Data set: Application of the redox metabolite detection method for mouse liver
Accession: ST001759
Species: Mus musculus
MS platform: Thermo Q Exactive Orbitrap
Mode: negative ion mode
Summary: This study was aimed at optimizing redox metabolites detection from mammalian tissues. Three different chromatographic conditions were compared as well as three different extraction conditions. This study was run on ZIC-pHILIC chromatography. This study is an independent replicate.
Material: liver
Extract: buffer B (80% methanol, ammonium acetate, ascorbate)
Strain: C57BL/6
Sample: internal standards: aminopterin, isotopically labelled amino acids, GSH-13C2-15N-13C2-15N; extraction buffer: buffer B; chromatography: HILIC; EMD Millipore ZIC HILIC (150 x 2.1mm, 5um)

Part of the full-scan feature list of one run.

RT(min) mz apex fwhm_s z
0.66 151.088 2.6e4 8 -
0.66 207.089 2.6e4 17 -
0.66 83.014 2.6e4 20 -
0.66 260.079 2.4e4 6 -
0.66 312.111 2.1e4 5 -
0.68 114.056 3.4e4 21 -
0.68 180.042 3.0e4 15 -
0.68 191.108 2.9e4 12 -
0.68 96.970 2.9e4 14 -
0.68 227.129 2.8e4 14 -
0.68 195.078 2.7e4 29 -
0.68 244.120 2.1e4 6 -
0.71 117.056 4.1e4 113 -
0.71 149.995 3.9e4 30 -
0.71 194.094 3.0e4 11 -
0.71 232.084 2.8e4 8 -
0.71 166.023 2.6e4 11 -
0.71 269.212 2.5e4 27 -
0.71 219.053 2.5e4 9 -
0.71 237.089 2.4e4 6 -
0.71 227.058 2.3e4 9 -
0.71 281.116 2.2e4 5 -
0.71 124.004 2.1e4 6 -
0.71 299.090 2.1e4 6 -
0.73 111.045 3.3e4 41 -
0.73 135.951 2.6e4 12 -
0.73 284.079 2.1e4 3 -
0.73 156.067 2.1e4 9 -
0.73 230.105 2.1e4 6 -
0.76 167.083 2.8e4 17 -
0.76 180.990 2.4e4 8 -
0.76 161.072 2.4e4 8 -
0.76 218.069 2.3e4 15 -
0.76 103.999 2.0e4 8 -
0.76 257.079 2.0e4 5 -
0.78 111.938 5.0e4 111 -
0.78 133.052 4.1e4 21 -
0.78 300.111 2.6e4 9 -
0.78 249.171 2.5e4 3 -
0.78 109.004 2.4e4 8 -
0.78 259.120 2.3e4 8 -
0.78 229.109 2.3e4 14 -
0.78 239.129 2.2e4 5 -
0.81 139.015 3.6e4 27 -
0.81 290.903 3.0e4 17 -
0.81 163.040 2.4e4 8 -
0.83 272.883 3.6e4 5 -
0.83 197.047 3.1e4 9 -
0.83 164.955 2.9e4 9 -
0.83 147.020 2.9e4 18 -
0.83 234.158 2.6e4 11 -
0.83 148.088 2.6e4 6 -
0.83 260.115 2.5e4 8 -
0.83 266.105 2.3e4 5 -
0.83 152.072 2.3e4 6 -
0.83 281.116 2.3e4 5 -
0.83 271.095 2.2e4 8 -
0.83 178.099 2.2e4 6 -
0.83 240.053 2.1e4 5 -
0.83 285.111 2.1e4 5 -
0.83 199.134 2.0e4 6 -
0.86 184.938 7.5e4 86 -
0.86 135.045 5.7e4 101 -
0.86 220.936 3.6e4 10 -
0.86 95.025 3.1e4 36 -
0.86 124.052 3.1e4 51 -
0.86 192.042 3.0e4 23 -
0.86 138.067 2.9e4 17 -
0.86 248.079 2.8e4 5 -
0.86 172.063 2.5e4 8 -
0.86 255.100 2.3e4 5 -
0.86 100.004 2.2e4 9 -
0.86 233.191 2.1e4 5 -
0.88 169.992 3.3e4 23 -
0.88 194.094 3.0e4 18 -
0.88 125.024 2.8e4 26 -
0.88 236.079 2.4e4 3 -
0.88 280.903 2.3e4 5 -
0.91 258.921 5.1e4 17 -
0.91 245.068 2.9e4 11 -
0.91 193.062 2.7e4 8 -
0.94 94.993 3.8e4 56 -
0.94 235.084 3.6e4 3 -
0.94 177.042 3.1e4 29 -
0.94 145.016 2.7e4 9 -
0.94 158.073 2.6e4 6 -
0.94 241.109 2.1e4 3 -
0.96 137.025 3.4e4 81 -
0.96 141.067 2.8e4 50 -
0.96 124.004 2.5e4 8 -
0.96 216.078 2.3e4 11 -
0.96 232.073 2.3e4 14 -
0.96 110.000 2.3e4 6 -
0.96 177.078 2.2e4 8 -
0.96 96.046 2.1e4 6 -
0.96 295.095 2.1e4 5 -
0.99 206.094 3.3e4 20 -
0.99 122.072 2.8e4 9 -
0.99 105.936 2.6e4 15 -
0.99 204.042 2.5e4 11 -
0.99 254.105 2.0e4 5 -
1.01 109.942 8.4e4 146 -
1.01 176.083 3.4e4 41 -
1.01 183.078 3.1e4 20 -
1.01 135.940 2.5e4 6 -
1.04 248.104 2.1e4 11 -
1.04 235.084 2.0e4 5 -
1.06 207.139 2.7e4 11 -
1.06 268.237 2.4e4 5 -
1.06 93.001 2.3e4 6 -
1.06 96.985 2.1e4 8 -
1.09 213.078 3.3e4 30 -
1.09 211.134 2.8e4 8 -
1.09 170.082 2.7e4 17 -
1.09 218.094 2.5e4 8 -
1.09 195.078 2.2e4 20 -
1.09 97.030 2.2e4 9 -
1.09 252.073 2.0e4 11 -
1.11 162.961 3.4e4 8 -
1.11 182.010 3.3e4 38 -
1.11 164.955 3.1e4 26 -
1.11 183.103 3.0e4 21 -
1.11 125.061 3.0e4 8 -
1.11 193.062 2.8e4 30 -
1.11 133.052 2.7e4 26 -
1.11 227.058 2.6e4 3 -
1.11 166.023 2.4e4 12 -
1.11 115.004 2.4e4 6 -
1.11 99.020 2.4e4 11 -
1.11 110.000 2.4e4 11 -
1.11 152.072 2.1e4 11 -
1.14 187.098 4.4e4 74 -
1.14 246.100 3.1e4 6 -
1.14 158.072 2.7e4 17 -
1.14 147.068 2.6e4 12 -
1.14 149.047 2.4e4 14 -
1.14 96.045 2.3e4 12 -
1.14 83.014 2.2e4 6 -
1.14 381.374 2.2e4 6 -
1.14 245.104 2.1e4 9 -
1.14 233.191 2.1e4 11 -
1.16 169.016 4.5e4 81 -
1.16 107.050 3.4e4 50 -
1.16 155.072 3.3e4 60 -
1.16 242.105 3.3e4 5 -
1.16 180.042 3.0e4 6 -
1.16 184.968 2.9e4 32 -
1.16 86.025 2.8e4 32 -
1.16 103.999 2.6e4 8 -
1.16 75.045 2.5e4 15 -
1.16 251.096 2.0e4 3 -
1.19 160.088 2.3e4 8 -
1.19 228.053 2.1e4 3 -
1.19 88.988 2.1e4 8 -
1.21 272.883 2.8e4 14 -
1.21 195.906 2.5e4 12 -
1.24 201.078 3.1e4 42 -
1.24 169.992 2.6e4 33 -
1.24 174.031 2.5e4 17 -
1.24 122.033 2.5e4 50 -
1.24 93.019 2.4e4 20 -
1.24 316.890 2.4e4 6 -
1.24 100.004 2.2e4 6 -
1.24 198.079 2.0e4 8 -
1.26 185.118 4.1e4 44 -
1.26 203.094 3.3e4 21 -
1.26 97.030 2.4e4 21 -
1.26 204.042 2.3e4 14 -
1.26 238.074 2.1e4 9 -
1.26 93.020 2.0e4 11 -
1.29 152.046 4.1e4 8 -
1.29 298.914 3.6e4 36 -
1.29 154.015 2.7e4 21 -
1.29 277.145 2.6e4 23 -
1.29 139.015 2.6e4 12 -
1.29 140.047 2.4e4 12 -
1.31 116.035 3.7e4 77 -
1.31 112.999 2.6e4 12 -
1.31 123.902 2.6e4 9 -
1.31 294.135 2.6e4 6 -
1.31 182.010 2.5e4 9 -
1.31 103.999 2.4e4 23 -
1.31 216.089 2.1e4 8 -
1.34 180.042 2.3e4 11 -
1.36 92.022 3.5e4 65 -
1.36 127.051 3.1e4 27 -
1.36 182.989 2.7e4 26 -
1.36 151.077 2.4e4 12 -
1.36 206.094 2.3e4 12 -
1.39 90.971 4.7e4 107 -
1.39 262.153 2.6e4 15 -
1.39 115.004 2.5e4 9 -
1.39 124.004 2.4e4 8 -
1.39 123.031 2.3e4 21 -
1.39 124.015 2.3e4 20 -
1.39 123.009 2.1e4 14 -
1.39 245.104 2.1e4 15 -
1.41 228.932 6.7e4 72 -
1.41 199.062 3.2e4 12 -
1.41 244.985 3.1e4 24 -
1.41 272.883 3.0e4 5 -
1.41 490.411 2.9e4 24 -
1.41 91.040 2.7e4 26 -
1.41 277.217 2.7e4 6 -
1.41 171.031 2.7e4 9 -
1.41 177.078 2.3e4 8 -
1.43 235.084 2.0e4 6 -
1.44 198.954 5.8e4 98 -
1.44 111.045 3.0e4 27 -
1.44 96.970 2.7e4 6 -
1.44 184.063 2.5e4 20 -
1.44 125.072 2.3e4 6 -
1.44 143.036 2.1e4 6 -
1.44 135.068 2.1e4 8 -
1.44 160.088 2.1e4 8 -
1.46 244.906 5.0e4 59 -
1.46 166.023 2.6e4 20 -
1.46 95.986 2.3e4 11 -
1.46 234.089 2.0e4 6 -
1.49 137.047 3.1e4 17 -
1.49 72.970 2.8e4 32 -
1.49 207.139 2.7e4 26 -
1.49 110.036 2.6e4 17 -
1.49 131.071 2.6e4 26 -
1.49 96.985 2.5e4 27 -
1.49 260.929 2.5e4 11 -
1.49 191.108 2.5e4 15 -
1.49 154.947 2.4e4 17 -
1.49 195.078 2.1e4 8 -
1.51 170.028 3.7e4 80 -
1.51 186.933 3.1e4 56 -
1.51 182.010 2.9e4 12 -
1.51 183.031 2.8e4 17 -
1.51 149.072 2.5e4 14 -
1.51 198.078 2.2e4 6 -
1.54 137.967 4.1e4 23 -
1.54 184.968 2.7e4 14 -
1.54 105.056 2.2e4 11 -
1.54 88.988 2.1e4 12 -
1.54 221.119 2.0e4 9 -
1.54 156.067 2.0e4 6 -
1.56 320.896 3.5e4 23 -
1.56 115.004 3.0e4 8 -
1.56 125.072 2.8e4 15 -
1.56 125.097 2.2e4 18 -
1.56 93.019 2.2e4 8 -
1.59 206.950 4.6e4 62 -
1.59 162.960 3.8e4 21 -
1.59 149.047 2.8e4 9 -
1.59 125.061 2.6e4 29 -
1.59 125.024 2.5e4 8 -
1.59 206.094 2.1e4 12 -
1.59 114.056 2.0e4 12 -
1.61 145.052 4.1e4 14 -
1.61 164.955 2.9e4 21 -
1.61 201.114 2.8e4 11 -
1.61 192.042 2.2e4 6 -
1.64 94.984 2.7e4 6 -
1.64 123.009 2.0e4 11 -
1.66 199.063 3.1e4 12 -
1.66 96.970 2.7e4 6 -
1.66 146.073 2.6e4 14 -
1.66 95.025 2.6e4 17 -
1.66 140.047 2.3e4 12 -
1.66 276.932 2.3e4 5 -
1.66 110.036 2.2e4 8 -
1.66 224.058 2.1e4 8 -
1.66 236.096 2.1e4 5 -
1.66 153.992 2.0e4 6 -
1.66 170.082 2.0e4 12 -
1.69 102.056 5.3e4 77 -
1.69 185.047 4.8e4 11 -
1.69 158.036 4.4e4 15 -
1.69 196.011 4.3e4 95 -
1.69 105.936 3.8e4 38 -
1.69 156.941 3.4e4 56 -
1.69 272.883 3.3e4 5 -
1.69 220.073 3.3e4 3 -
1.69 238.128 3.2e4 8 -
1.69 174.031 3.1e4 6 -
1.69 81.046 3.0e4 30 -
1.69 228.089 2.9e4 5 -
1.69 193.073 2.8e4 8 -
1.69 214.074 2.8e4 8 -
1.69 143.916 2.8e4 26 -
1.69 139.015 2.7e4 8 -
1.69 93.001 2.7e4 15 -
1.69 261.099 2.6e4 5 -
1.69 232.084 2.6e4 13 -
1.69 240.089 2.3e4 6 -
1.69 284.115 2.2e4 5 -
1.69 251.096 2.1e4 6 -
1.69 275.115 2.1e4 5 -
1.69 230.069 2.0e4 3 -
1.69 272.115 2.0e4 8 -
1.71 461.250 7.4e4 9 -
1.71 221.182 3.6e4 9 -
1.71 153.092 3.5e4 26 -
1.71 150.002 3.4e4 75 -
1.71 592.365 2.7e4 6 2
1.71 252.074 2.3e4 8 -
1.74 769.508 9.0e4 7 -
1.74 795.523 8.6e4 7 1
1.74 402.746 8.6e4 7 -
1.74 909.555 8.1e4 9 -
1.74 841.509 6.9e4 6 -
1.74 843.524 5.1e4 6 -
1.74 815.536 4.4e4 6 -
1.74 112.004 3.5e4 36 -
1.74 164.083 2.5e4 11 -
1.74 616.464 2.2e4 7 -
1.74 221.155 2.0e4 11 -
1.76 459.295 4.8e4 7 1
1.76 588.468 2.5e4 9 1
1.76 604.463 2.4e4 7 -
1.76 861.555 1.2e5 9 1
1.76 881.525 9.4e4 7 1
1.76 98.398 7.9e4 7 -
1.76 832.516 7.7e4 6 -
1.76 793.508 6.8e4 9 -
1.76 98.396 6.7e4 7 -
1.76 794.509 5.7e4 6 -
1.76 736.524 5.0e4 7 -
1.76 791.493 4.9e4 7 -
1.76 855.510 4.5e4 7 -
1.76 461.751 3.9e4 7 2
1.76 618.480 3.9e4 9 1
1.76 98.509 3.8e4 6 -
1.76 96.985 3.3e4 6 -
1.76 155.072 3.1e4 22 -
1.76 131.071 2.9e4 25 -
1.76 151.077 2.9e4 11 -
1.76 743.491 2.7e4 6 -
1.76 655.533 2.6e4 6 -
1.76 227.129 2.3e4 4 -
1.76 307.195 2.0e4 4 -
1.76 242.069 2.0e4 3 -
1.78 403.247 5.4e4 6 2
1.79 790.542 1.4e5 18 1
1.79 340.204 1.1e5 15 1
1.79 421.227 1.1e5 9 1
1.79 390.746 8.2e4 9 2
1.79 945.362 7.7e4 7 1
1.79 761.502 4.9e4 12 -
1.79 574.453 4.8e4 6 -
1.79 327.181 4.3e4 15 -
1.79 498.930 4.0e4 9 -
1.79 122.033 3.5e4 7 -
1.79 160.062 3.5e4 15 -
1.79 602.447 3.1e4 7 -
1.79 321.211 3.0e4 10 -
1.79 339.328 2.3e4 13 -
1.79 669.453 2.1e4 13 -
1.79 258.100 2.1e4 3 -
1.79 327.191 2.0e4 7 -
1.79 253.145 2.0e4 4 -
1.81 145.051 3.6e4 22 -
1.81 133.066 3.3e4 6 -
1.81 166.023 2.7e4 16 -
1.81 279.164 2.6e4 4 -
1.81 166.041 2.4e4 7 -
1.81 321.175 2.1e4 7 -
1.83 574.317 2.2e4 6 -
1.84 864.546 1.2e5 15 1
1.84 309.174 1.2e5 12 1
1.84 760.498 1.1e5 13 -
1.84 309.223 7.7e4 9 1
1.84 890.561 7.4e4 15 1
1.84 536.505 7.3e4 10 1
1.84 285.223 6.6e4 11 1
1.84 353.201 6.0e4 12 1
1.84 309.280 5.5e4 15 -
1.84 432.222 5.2e4 9 -
1.84 84.726 4.3e4 15 -
1.84 329.249 4.3e4 8 1
1.84 435.958 4.0e4 7 -
1.84 723.498 3.8e4 9 -
1.84 397.227 3.6e4 13 -
1.84 307.265 3.6e4 15 -
1.84 149.010 3.4e4 9 -
1.84 92.022 3.4e4 22 -
1.84 84.725 3.3e4 13 -
1.84 94.030 3.2e4 12 -
1.84 509.289 3.0e4 9 -
1.84 341.196 2.5e4 12 -
1.84 261.099 2.2e4 4 -
1.84 434.237 2.1e4 4 -
1.84 365.343 2.1e4 7 -
1.84 285.271 2.1e4 10 -
1.84 646.616 2.1e4 10 -
1.84 241.057 2.0e4 4 -
1.86 671.468 1.4e5 21 1
1.86 618.586 2.2e4 13 1
1.86 697.485 1.1e5 21 1
1.86 305.249 8.2e4 11 1
1.86 90.952 8.1e4 24 -
1.86 756.559 7.6e4 24 1
1.86 96.287 6.4e4 18 -
1.86 93.621 5.9e4 21 -
1.86 712.496 5.0e4 15 -
